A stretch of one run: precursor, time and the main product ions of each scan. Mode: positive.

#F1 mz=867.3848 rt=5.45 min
**large [30-100%]** 346.019; 397.229; 398.244; 437.191; 453.166; 453.209; 659.492; 718.766; 721.253
**medium [5-30%]** 228.903; 366.865; 469.306; 503.789; 813.590

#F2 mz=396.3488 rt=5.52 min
**large [30-100%]** 161.143; 183.105; 223.157; 254.873; 265.206; 277.223; 281.902; 300.986; 336.323; 336.379; 337.334; 358.886; 377.902; 396.343

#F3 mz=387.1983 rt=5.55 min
**large [30-100%]** 328.321
**medium [5-30%]** 132.100; 142.072; 171.028; 175.014; 205.974; 218.040; 227.051; 231.078; 266.285; 284.291; 327.857; 331.130; 339.054

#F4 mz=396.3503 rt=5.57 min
**large [30-100%]** 119.078; 138.168; 185.124; 193.168; 205.189; 259.167; 296.294; 333.292; 336.325; 356.871; 373.100; 373.131; 373.885; 380.354

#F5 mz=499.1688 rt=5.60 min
**large [30-100%]** 92.068; 98.974; 119.085; 124.993; 137.098; 143.005; 231.018; 251.051; 256.264; 259.054; 295.083; 454.166; 456.325; 471.159

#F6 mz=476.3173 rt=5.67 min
**large [30-100%]** 104.107; 417.235
**medium [5-30%]** 107.137; 146.981; 184.069; 191.062; 195.075; 196.071; 199.958; 237.156; 346.741; 350.860; 372.346; 435.285

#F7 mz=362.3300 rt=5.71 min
**large [30-100%]** 270.276; 314.304
**medium [5-30%]** 99.047; 132.099; 163.115; 166.108; 192.144; 194.148; 271.282; 272.286; 282.282; 298.303; 315.304; 344.317

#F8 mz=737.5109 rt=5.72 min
**large [30-100%]** 129.047; 173.096; 263.947; 364.195; 369.326; 377.802; 437.193; 440.217; 464.900; 468.832; 566.275; 594.103; 616.983; 647.452

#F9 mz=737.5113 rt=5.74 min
**large [30-100%]** 104.108; 184.072; 324.281; 363.209; 396.337; 437.191; 437.276; 509.766; 519.281; 526.777; 665.353; 667.469; 709.459; 716.501

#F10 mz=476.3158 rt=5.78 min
**large [30-100%]** 417.237
**medium [5-30%]** 104.108; 105.046; 119.091; 132.100; 142.862; 232.065; 328.317; 332.897; 353.192; 418.242; 422.027; 422.820; 433.260

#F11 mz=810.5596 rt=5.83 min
**large [30-100%]** 396.344
**medium [5-30%]** 243.135; 304.751; 316.307; 352.313; 372.329; 396.394; 397.348; 398.345; 412.302; 437.191; 438.195; 560.728; 684.680

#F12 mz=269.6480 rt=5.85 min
**large [30-100%]** 80.085; 102.012; 107.051; 108.088; 109.102; 112.990; 135.078; 148.034; 163.062; 170.059; 172.955; 203.027; 236.133; 254.247

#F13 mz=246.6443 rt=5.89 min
**large [30-100%]** 104.109; 108.086; 124.990; 134.029; 135.084; 141.038; 147.041; 152.987; 156.043; 196.017; 203.920; 210.970; 212.939; 244.032

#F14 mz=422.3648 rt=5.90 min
**large [30-100%]** 314.336; 357.355; 358.357; 420.348; 422.362
**medium [5-30%]** 136.165; 150.083; 193.102; 199.146; 256.269; 331.215; 333.153; 352.766; 370.998

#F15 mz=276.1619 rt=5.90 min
**large [30-100%]** 118.915; 135.075; 135.120; 143.003; 154.939; 158.931; 161.114; 184.077; 198.928; 213.936; 214.913; 236.988; 257.106; 272.977

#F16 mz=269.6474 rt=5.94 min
**large [30-100%]** 91.050; 104.102; 107.090; 130.999; 137.132; 145.967; 169.049; 195.072; 196.004; 210.964; 211.141; 218.131; 224.019; 230.163

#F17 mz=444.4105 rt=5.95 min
**large [30-100%]** 338.342; 382.366; 441.373; 444.405
**medium [5-30%]** 183.086; 216.196; 299.204; 299.263; 312.122; 331.190; 357.873; 380.353; 383.391; 409.275

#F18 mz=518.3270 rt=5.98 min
**large [30-100%]** 104.109; 146.979; 184.069; 233.075; 236.152; 239.111; 274.959; 315.303; 335.256; 413.058; 428.026; 449.333; 459.242; 461.203

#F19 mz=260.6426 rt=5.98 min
**large [30-100%]** 99.077; 103.053; 112.990; 126.037; 152.862; 155.043; 164.077; 203.112; 209.134; 210.962; 215.746; 230.263; 235.077; 236.920

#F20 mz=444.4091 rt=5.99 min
**large [30-100%]** 338.340; 382.366; 383.368; 442.390; 444.405
**medium [5-30%]** 104.106; 146.114; 154.942; 244.906; 288.911; 339.345; 380.350; 382.180; 441.371

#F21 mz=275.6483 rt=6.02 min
**large [30-100%]** 104.104; 105.113; 149.020; 171.106; 178.798; 184.073; 198.926; 199.168; 210.968; 218.131; 224.147; 231.119; 240.126; 244.128

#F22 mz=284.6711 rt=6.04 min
**large [30-100%]** 104.102; 130.039; 152.945; 157.061; 184.076; 186.971; 219.935; 221.913; 224.108; 229.039; 234.145; 240.275; 268.302; 276.234

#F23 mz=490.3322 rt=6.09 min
**large [30-100%]** 104.106; 184.070; 230.094; 431.252; 432.259; 445.231; 488.429
**medium [5-30%]** 123.118; 198.008; 240.913; 315.154; 344.880; 425.692; 426.394

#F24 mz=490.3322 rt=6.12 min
**large [30-100%]** 104.107; 431.252; 488.423
**medium [5-30%]** 81.977; 120.963; 146.981; 233.227; 323.085; 336.901; 387.937; 401.180; 415.211; 445.233; 447.244

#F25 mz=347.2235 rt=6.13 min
**large [30-100%]** 103.055; 118.085; 121.096; 145.096; 149.098; 169.100; 171.077; 180.058; 284.297; 298.308; 299.319; 301.051; 335.019; 345.356

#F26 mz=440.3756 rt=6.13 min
**large [30-100%]** 440.370
**medium [5-30%]** 98.983; 182.054; 203.174; 240.133; 266.283; 289.229; 313.267; 336.229; 336.328; 338.381; 380.350; 381.360; 382.367

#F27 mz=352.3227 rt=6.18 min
**large [30-100%]** 106.084; 140.099; 160.071; 161.104; 184.081; 231.066; 267.171; 270.976; 272.948; 274.920; 313.209; 338.343; 344.973; 352.320

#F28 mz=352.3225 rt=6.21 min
**large [30-100%]** 100.078; 147.099; 166.095; 170.806; 184.070; 198.969; 210.904; 235.074; 237.079; 243.131; 276.161; 282.914; 336.326; 338.336

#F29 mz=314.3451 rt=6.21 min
**large [30-100%]** 240.267; 258.279; 312.324
**medium [5-30%]** 122.917; 148.043; 149.134; 184.074; 187.940; 198.991; 207.022; 257.267; 259.281; 286.115; 304.026

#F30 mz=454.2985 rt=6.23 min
**large [30-100%]** 313.272
**medium [5-30%]** 123.015; 155.012; 184.074; 192.812; 240.236; 243.030; 282.277; 283.283; 314.275; 323.196; 327.317; 367.654; 434.302

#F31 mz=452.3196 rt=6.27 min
**large [30-100%]** 196.074; 313.272
**medium [5-30%]** 109.118; 137.128; 140.048; 178.062; 197.076; 257.256; 295.855; 307.148; 314.273; 314.319; 329.057; 387.152

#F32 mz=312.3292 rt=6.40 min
**large [30-100%]** 157.128; 222.115; 258.896; 294.311; 312.326
**medium [5-30%]** 103.057; 112.991; 116.070; 147.012; 152.024; 174.016; 201.079; 210.967; 249.025

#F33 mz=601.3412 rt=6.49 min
**large [30-100%]** 155.010; 341.303; 342.308
**medium [5-30%]** 126.093; 143.085; 227.122; 325.151; 421.266; 436.728; 444.351; 492.301; 507.317; 532.335; 598.401

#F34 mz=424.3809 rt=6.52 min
**large [30-100%]** 95.083; 147.156; 153.088; 209.045; 229.222; 231.120; 232.183; 234.976; 256.265; 256.793; 262.173; 289.120; 337.218; 422.356

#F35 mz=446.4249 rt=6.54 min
**large [30-100%]** 136.934; 145.101; 154.938; 172.960; 184.073; 190.957; 199.067; 231.118; 255.206; 294.327; 340.352; 384.379; 385.386; 426.337

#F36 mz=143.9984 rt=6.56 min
**large [30-100%]** 103.954; 116.933; 131.960

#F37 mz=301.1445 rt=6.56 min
**large [30-100%]** 95.083; 121.010; 128.062; 137.013; 152.999; 171.018; 236.908
**medium [5-30%]** 93.071; 105.070; 121.075; 124.997; 140.925; 157.098; 159.116

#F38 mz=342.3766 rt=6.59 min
**large [30-100%]** 296.294; 342.372
**medium [5-30%]** 120.116; 124.990; 137.002; 152.813; 153.000; 156.994; 228.838; 245.015; 268.300; 287.328; 301.017; 313.332

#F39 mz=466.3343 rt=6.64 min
**large [30-100%]** 96.080; 150.993; 161.135; 182.055; 183.118; 197.127; 240.179; 248.135; 253.119; 292.295; 300.134; 361.093; 463.328; 464.310

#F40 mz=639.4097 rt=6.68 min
**large [30-100%]** 637.382; 639.404
**medium [5-30%]** 166.093; 185.083; 298.310; 447.685; 478.224; 485.301; 496.296; 512.253; 524.283; 587.750; 592.403; 636.392

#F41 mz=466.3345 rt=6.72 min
**large [30-100%]** 294.314; 312.327
**medium [5-30%]** 98.981; 155.009; 294.189; 295.318; 296.317; 313.328; 341.230; 392.290; 448.311; 463.302; 464.307; 466.328

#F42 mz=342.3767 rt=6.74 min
**large [30-100%]** 230.246; 342.373
**medium [5-30%]** 119.089; 154.939; 156.176; 174.183; 212.236; 231.252; 324.361
**small [0-5%]** 117.067; 173.136; 268.300; 287.166; 335.008

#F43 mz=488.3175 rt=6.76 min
**large [30-100%]** 176.990; 253.208; 384.379; 385.426; 445.267
**medium [5-30%]** 76.036; 159.124; 195.000; 280.298; 339.270; 407.289; 428.442; 470.307; 485.299

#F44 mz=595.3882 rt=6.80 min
**large [30-100%]** 104.110; 136.948; 209.131; 437.959; 595.383
**medium [5-30%]** 54.970; 137.104; 203.137; 221.152; 253.154; 284.288; 295.210; 493.300; 509.266

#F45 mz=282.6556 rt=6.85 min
**large [30-100%]** 210.979; 231.118; 244.125; 252.136
**medium [5-30%]** 183.065; 185.132; 209.085; 222.118; 223.858; 236.113; 236.131; 243.112; 247.146; 259.140

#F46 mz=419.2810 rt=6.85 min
**large [30-100%]** 419.278
**medium [5-30%]** 102.097; 119.043; 125.955; 136.930; 180.183; 198.016; 198.142; 240.127; 256.176; 262.176; 284.291; 293.133; 384.247

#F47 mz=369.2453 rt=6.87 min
**large [30-100%]** 123.998; 125.059; 136.930; 176.106; 192.957; 202.213; 229.183; 231.093; 236.920; 285.100; 287.189; 298.685; 317.195; 324.322

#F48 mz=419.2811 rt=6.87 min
**large [30-100%]** 124.999; 139.030; 149.047; 163.046; 194.128; 199.160; 217.064; 217.107; 231.124; 265.164; 274.158; 326.217; 343.186; 345.867

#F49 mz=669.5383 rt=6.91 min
**large [30-100%]** 74.941; 104.109; 184.076; 225.259; 257.212; 268.096; 398.785; 488.281; 493.388; 504.258; 516.317; 547.354; 558.733; 559.791

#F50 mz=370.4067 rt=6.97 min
**large [30-100%]** 136.932; 313.318; 370.405
**medium [5-30%]** 115.060; 135.118; 174.179; 202.214; 212.980; 266.896; 310.343; 315.172; 320.940; 351.214; 367.372

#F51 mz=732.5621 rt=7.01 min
**large [30-100%]** 184.073
**medium [5-30%]** 107.087; 145.108; 156.036; 170.880; 185.077; 218.161; 296.239; 318.248; 334.976; 336.273; 359.256; 446.324; 552.395

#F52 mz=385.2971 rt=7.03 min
**large [30-100%]** 55.915; 105.072; 177.105; 184.067; 216.987; 265.119; 266.072; 284.265; 324.933; 335.140; 338.339; 339.343; 340.360; 373.170

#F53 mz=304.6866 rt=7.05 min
**large [30-100%]** 104.105; 111.118; 112.989; 164.049; 187.145; 192.967; 210.966; 229.009; 240.096; 242.209; 261.163; 274.781; 280.808; 296.188

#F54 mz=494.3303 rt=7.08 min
**large [30-100%]** 123.096; 150.081; 166.960; 181.033; 220.932; 224.093; 279.187; 291.982; 295.196; 298.121; 355.318; 357.139; 369.267; 424.183

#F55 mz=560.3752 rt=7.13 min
**large [30-100%]** 146.979; 151.150; 184.072; 220.928; 261.237; 284.296; 341.173; 349.164; 409.291; 432.325; 462.378; 501.290; 502.294; 502.327

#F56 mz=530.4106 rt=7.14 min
**large [30-100%]** 228.232; 473.298; 530.407
**medium [5-30%]** 104.107; 218.113; 229.177; 229.234; 256.173; 312.206; 341.207; 341.303; 471.286; 474.296; 528.409

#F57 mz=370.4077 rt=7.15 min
**large [30-100%]** 370.403
**medium [5-30%]** 97.064; 113.131; 116.072; 119.093; 149.091; 215.174; 217.189; 225.148; 230.245; 254.993; 267.052; 285.177; 305.213

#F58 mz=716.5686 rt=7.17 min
**large [30-100%]** 184.074; 339.285
**medium [5-30%]** 109.098; 183.110; 184.046; 186.018; 195.016; 337.306; 340.297; 378.277; 467.193; 562.345; 575.533; 716.571

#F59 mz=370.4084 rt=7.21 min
**large [30-100%]** 370.404
**medium [5-30%]** 202.213; 230.248
**small [0-5%]** 113.112; 114.128; 123.045; 156.172; 184.071; 184.203; 196.006; 231.253; 240.929; 256.096; 352.390

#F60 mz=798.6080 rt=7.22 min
**large [30-100%]** 184.073
**medium [5-30%]** 94.093; 104.112; 181.936; 186.078; 326.213; 331.143; 446.252; 484.333; 564.738; 738.507; 743.502; 795.609; 798.608

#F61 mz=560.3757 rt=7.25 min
**large [30-100%]** 104.109; 146.977; 159.114; 184.072; 270.277; 279.100; 284.294; 501.298; 502.303
**medium [5-30%]** 240.231; 310.921; 376.258; 410.217; 430.306

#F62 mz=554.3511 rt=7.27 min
**large [30-100%]** 173.026; 242.109; 256.266; 369.332; 370.336; 551.408; 552.385
**medium [5-30%]** 184.073; 197.105; 226.053; 256.007; 327.364; 385.691; 395.269

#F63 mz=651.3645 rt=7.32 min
**large [30-100%]** 166.085; 184.069; 216.998; 223.210; 320.231; 341.179; 359.217; 404.272; 420.243; 424.884; 559.305; 636.231; 649.435; 651.364

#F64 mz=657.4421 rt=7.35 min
**large [30-100%]** 259.168; 267.123; 268.125; 323.186; 415.174; 471.236
**medium [5-30%]** 149.056; 292.876; 324.189; 380.248; 404.272; 433.186; 473.235; 655.397

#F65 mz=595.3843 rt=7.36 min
**large [30-100%]** 142.986; 147.115; 184.073; 195.116; 201.169; 205.115; 240.185; 321.174; 327.047; 348.223; 363.197; 372.724; 521.245; 553.283

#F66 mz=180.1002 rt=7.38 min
**large [30-100%]** 96.086; 97.971; 114.934; 163.041

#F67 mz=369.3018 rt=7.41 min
**large [30-100%]** 95.085; 112.028; 131.001; 155.918; 163.077; 223.046; 242.273; 279.097; 286.172; 303.873; 313.204; 314.212; 331.220; 357.218

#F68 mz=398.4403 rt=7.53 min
**large [30-100%]** 104.106; 107.090; 153.053; 161.034; 161.127; 184.077; 199.003; 202.215; 205.101; 230.245; 248.125; 293.091; 326.217; 363.183

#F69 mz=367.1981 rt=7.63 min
**large [30-100%]** 97.965; 129.106; 131.041; 145.098; 146.104; 147.019; 161.130; 187.020; 203.115; 204.995; 207.114; 209.042; 277.114; 331.213

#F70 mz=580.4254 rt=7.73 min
**large [30-100%]** 580.417
**medium [5-30%]** 133.098; 184.071; 239.147; 252.152; 259.154; 265.154; 304.259; 429.331; 430.820; 437.309; 577.806; 578.482; 578.536

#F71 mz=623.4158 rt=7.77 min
**large [30-100%]** 109.064; 111.047; 171.968; 198.142; 205.908; 253.106; 297.236; 305.210; 329.191; 330.889; 409.765; 462.685; 621.393; 621.446

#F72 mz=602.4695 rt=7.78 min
**large [30-100%]** 300.291; 602.463
**medium [5-30%]** 149.059; 161.087; 175.115; 254.168; 301.291; 305.161; 325.210; 335.161; 361.199; 382.152; 403.772; 417.768

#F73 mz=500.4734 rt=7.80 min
**large [30-100%]** 244.225; 283.262
**medium [5-30%]** 107.090; 117.070; 147.983; 172.132; 187.796; 200.200; 245.228; 272.210; 284.268; 289.300; 299.207; 393.089

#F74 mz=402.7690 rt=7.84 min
**large [30-100%]** 219.173; 341.172; 371.254
**medium [5-30%]** 128.844; 181.025; 184.076; 213.976; 224.123; 241.052; 337.203; 363.183; 367.329; 382.403; 383.798

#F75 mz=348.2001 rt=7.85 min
**large [30-100%]** 219.172; 335.151
**medium [5-30%]** 157.946; 179.144; 192.154; 220.178; 261.127; 278.091; 279.093; 283.071; 318.145; 336.157; 343.157; 346.333

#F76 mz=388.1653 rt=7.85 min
**large [30-100%]** 147.114; 227.260; 233.144; 239.267; 243.113; 267.179; 303.173; 313.272; 339.216; 341.173; 348.189; 350.688; 365.155; 371.181

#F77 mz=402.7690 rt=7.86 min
**large [30-100%]** 109.068; 141.068; 210.115; 217.989; 219.173; 220.174; 222.090; 323.173; 335.215; 341.174; 348.188; 363.187; 371.249; 385.266

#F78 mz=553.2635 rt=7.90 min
**large [30-100%]** 553.255
**medium [5-30%]** 256.262; 419.180; 550.449; 551.269
**small [0-5%]** 147.113; 186.075; 189.123; 252.784; 365.715; 369.324; 386.289; 420.178; 507.275

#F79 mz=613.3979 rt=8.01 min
**large [30-100%]** 93.071; 173.092; 173.129; 199.135; 203.106; 213.134; 220.142; 269.183; 286.179; 301.212; 503.238; 567.308; 568.297; 611.288

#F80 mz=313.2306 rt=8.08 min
**large [30-100%]** 114.984; 137.056; 145.099; 173.107; 202.098; 213.980; 235.242; 251.098; 253.189; 271.920; 280.818; 284.298; 295.195; 311.262

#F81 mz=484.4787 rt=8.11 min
**large [30-100%]** 228.232; 283.262
**medium [5-30%]** 202.945; 229.235; 246.243; 255.231; 256.236; 256.263; 270.284; 284.263; 388.242
**small [0-5%]** 210.220; 227.195; 275.271

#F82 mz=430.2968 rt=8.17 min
**large [30-100%]** 98.984; 106.076; 148.119; 207.100; 223.070; 242.137; 298.345; 318.166; 329.188; 341.230; 391.187; 427.345; 427.459; 428.322

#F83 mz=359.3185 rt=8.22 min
**large [30-100%]** 95.083; 109.099
**medium [5-30%]** 52.973; 98.974; 107.090; 111.114; 131.121; 149.013; 167.140; 184.069; 195.069; 231.105; 269.146; 334.252

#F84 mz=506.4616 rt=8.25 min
**large [30-100%]** 228.232
**medium [5-30%]** 107.059; 112.034; 123.890; 130.161; 200.200; 201.203; 215.148; 217.154; 220.272; 232.080; 341.170; 379.292; 504.292

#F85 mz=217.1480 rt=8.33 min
**large [30-100%]** 90.976; 109.058; 112.990; 130.998; 137.095; 147.116; 149.010; 167.012; 178.120; 191.125
**medium [5-30%]** 98.978; 133.061; 163.146

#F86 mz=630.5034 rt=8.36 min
**large [30-100%]** 328.317; 630.496
**medium [5-30%]** 115.082; 133.093; 202.160; 284.295; 288.914; 306.316; 329.245; 352.344; 360.126; 437.214; 453.796; 627.529

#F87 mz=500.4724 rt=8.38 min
**large [30-100%]** 283.261; 284.267; 311.294
**medium [5-30%]** 74.884; 245.167; 255.230; 256.261; 269.245; 279.715; 312.295; 313.290; 341.240; 359.248; 497.318

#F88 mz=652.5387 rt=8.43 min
**large [30-100%]** 597.210; 650.514
**medium [5-30%]** 148.014; 238.124; 291.136; 311.356; 337.287; 370.278; 378.211; 462.215; 505.321; 529.588; 595.481; 650.609

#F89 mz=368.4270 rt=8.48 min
**large [30-100%]** 368.423
**medium [5-30%]** 116.035; 124.999; 125.094; 127.976; 134.938; 145.101; 157.101; 160.116; 178.000; 179.178; 187.148; 233.096; 300.871

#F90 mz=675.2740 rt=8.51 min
**large [30-100%]** 109.101; 135.120; 193.082; 285.261; 300.257; 313.272; 364.279; 415.782; 422.260; 508.801; 637.375; 643.440; 673.335; 675.264

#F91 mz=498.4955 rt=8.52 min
**large [30-100%]** 158.966; 158.969; 214.216; 242.246; 256.262; 269.245; 270.273; 271.117; 283.261; 297.283; 311.293; 312.341; 466.295
**medium [5-30%]** 114.856

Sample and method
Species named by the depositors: Bryozoan and Tunicates
Instrument: maXis
Study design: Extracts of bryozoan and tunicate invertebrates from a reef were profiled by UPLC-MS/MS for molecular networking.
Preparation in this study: Invertebrate extracts analysed by UPLC-MS/MS on a maXis instrument.
Method: UPLC-MS/MS, maXis
Material: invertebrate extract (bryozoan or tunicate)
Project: Moorea Reef Invertebrate Interactions UPLC MS/MS
MassIVE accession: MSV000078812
